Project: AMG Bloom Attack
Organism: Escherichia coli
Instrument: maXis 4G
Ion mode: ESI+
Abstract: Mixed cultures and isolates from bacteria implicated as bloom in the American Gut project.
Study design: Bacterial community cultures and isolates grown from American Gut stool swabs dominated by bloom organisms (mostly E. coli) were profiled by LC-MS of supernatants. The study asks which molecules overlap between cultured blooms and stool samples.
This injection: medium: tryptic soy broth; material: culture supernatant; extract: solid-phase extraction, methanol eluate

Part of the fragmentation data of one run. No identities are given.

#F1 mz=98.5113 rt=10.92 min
(86.9689,8)
(87.0024,100)
(96.0093,28)

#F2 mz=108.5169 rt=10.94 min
(78.0015,7)
(82.9904,6)
(86.0012,10)
(87.0026,61)
(90.9437,6)
(95.0112,7)
(95.0277,7)
(96.0083,100)
(105.0140,20)

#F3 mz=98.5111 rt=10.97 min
(77.9963,8)
(87.0026,100)
(87.9598,7)
(90.9471,10)
(96.0090,65)

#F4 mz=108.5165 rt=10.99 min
(87.0039,100)
(89.9411,4)
(96.0085,69)
(105.0111,4)

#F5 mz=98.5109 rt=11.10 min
(87.0027,62)
(87.4984,21)
(88.7284,8)
(96.0071,100)

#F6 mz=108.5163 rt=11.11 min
(77.9986,5)
(86.0061,19)
(87.0034,86)
(87.0697,7)
(88.0020,7)
(88.9521,7)
(95.0103,20)
(96.0085,100)
(105.0128,17)

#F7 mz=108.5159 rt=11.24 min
(77.0023,5)
(86.0055,10)
(86.8956,4)
(87.0035,100)
(90.9101,4)
(95.0095,14)
(96.0074,92)
(99.0127,9)
(100.9425,3)
(105.0151,18)

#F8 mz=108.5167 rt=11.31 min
(86.0031,5)
(87.0030,67)
(90.9497,4)
(95.0115,12)
(96.0088,100)
(97.0100,4)
(104.9976,6)
(105.0142,3)

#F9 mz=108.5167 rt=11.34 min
(86.0067,6)
(87.0021,67)
(94.0116,3)
(95.0122,19)
(96.0085,100)
(99.0110,3)
(105.0109,5)

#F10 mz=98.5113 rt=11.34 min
(78.9974,17)
(86.0017,13)
(87.0037,100)
(96.0090,33)
(96.0835,7)

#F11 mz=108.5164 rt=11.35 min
(76.9967,5)
(77.9981,6)
(86.0041,10)
(87.0034,100)
(90.9022,4)
(94.9917,3)
(95.0120,11)
(96.0085,75)
(96.0817,3)
(96.1329,5)
(105.0142,17)

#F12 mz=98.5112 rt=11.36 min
(87.0030,100)
(88.0052,7)
(90.9409,4)
(95.0132,7)
(96.0074,53)

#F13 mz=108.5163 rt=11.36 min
(77.9999,7)
(86.0068,22)
(86.9162,6)
(87.0037,100)
(88.0044,5)
(90.9166,4)
(92.9141,5)
(95.0139,6)
(96.0085,98)
(105.0140,12)
(106.0121,5)

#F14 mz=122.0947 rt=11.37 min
(79.0444,9)
(90.9440,10)
(105.0308,4)
(105.0681,100)
(112.9698,6)
(113.9603,13)
(117.9528,5)
(122.0957,18)

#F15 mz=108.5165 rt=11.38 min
(77.9996,5)
(81.0699,4)
(86.0100,5)
(86.9033,3)
(87.0045,100)
(87.0424,4)
(95.0095,16)
(96.0081,97)
(99.0112,9)
(99.9181,4)
(100.1078,4)
(104.0191,6)
(105.0097,12)
(105.0395,4)
(106.0144,6)

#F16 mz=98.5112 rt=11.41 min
(87.0039,100)
(87.0543,13)
(88.0024,8)
(95.0091,12)
(96.0102,75)

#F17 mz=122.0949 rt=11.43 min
(79.0533,6)
(99.9430,8)
(105.0682,100)
(106.0722,8)
(107.9344,8)
(113.9554,19)
(122.0963,22)

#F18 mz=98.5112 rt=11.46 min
(77.9978,20)
(86.0082,10)
(87.0034,100)
(87.0569,5)
(88.0461,11)
(88.9891,10)
(90.9465,7)
(92.9436,9)
(96.0080,73)
(97.0060,22)

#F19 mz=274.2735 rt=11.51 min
(84.9616,74)
(88.0746,60)
(113.9653,66)
(122.0978,74)
(136.1161,100)
(167.1078,66)
(167.9999,49)
(168.9285,66)
(174.1003,57)
(201.0860,100)
(219.8765,57)
(225.8899,51)
(228.8793,46)
(231.0283,63)
(231.8661,71)
(233.1265,66)
(243.0469,80)
(252.8759,51)
(252.9056,69)
(255.0914,69)
(255.2507,51)
(256.2595,40)
(260.9878,57)
(272.2622,51)

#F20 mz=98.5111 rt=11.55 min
(81.0419,7)
(86.0052,8)
(87.0032,27)
(88.0023,15)
(96.0092,100)
(97.0026,11)
(97.0089,16)

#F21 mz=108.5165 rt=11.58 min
(77.1070,9)
(78.0000,6)
(82.9973,8)
(86.0039,7)
(87.0033,100)
(90.9844,9)
(92.0403,6)
(95.0107,21)
(96.0080,94)
(97.0077,6)
(97.9514,4)
(99.0122,8)
(104.0164,6)
(105.0152,13)

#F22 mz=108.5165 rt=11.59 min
(86.9827,7)
(87.0018,50)
(96.0088,100)
(97.0101,5)
(99.0106,6)
(105.0113,4)

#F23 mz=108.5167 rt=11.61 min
(86.0071,10)
(87.0038,100)
(88.0020,4)
(95.0093,6)
(96.0094,91)
(97.0079,12)
(105.0146,9)
(105.0443,4)

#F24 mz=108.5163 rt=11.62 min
(77.9994,15)
(86.0088,11)
(87.0032,100)
(90.9470,5)
(95.0098,7)
(96.0083,37)
(97.0053,7)
(97.9425,8)
(98.0164,6)
(104.0190,8)
(105.0145,8)
(106.0135,17)

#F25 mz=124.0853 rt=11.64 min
(74.9424,5)
(83.0569,8)
(90.9475,5)
(92.9480,7)
(113.9622,5)
(114.9617,4)
(115.9452,12)
(115.9624,9)
(116.9663,8)
(124.0846,100)

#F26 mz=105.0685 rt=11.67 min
(79.0538,9)
(98.0048,11)
(105.0680,100)

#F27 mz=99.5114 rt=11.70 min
(87.0037,49)
(87.1022,6)
(88.0035,50)
(96.0097,25)
(97.0086,100)

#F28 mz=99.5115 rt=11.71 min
(82.9955,11)
(88.0039,19)
(88.0605,12)
(96.0067,28)
(96.9850,8)
(97.0090,100)
(98.0074,32)

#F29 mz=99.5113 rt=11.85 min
(74.9334,8)
(87.0033,9)
(88.0057,26)
(97.0069,100)

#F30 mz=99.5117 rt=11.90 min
(88.0035,30)
(90.9654,10)
(97.0081,100)
(98.0070,9)
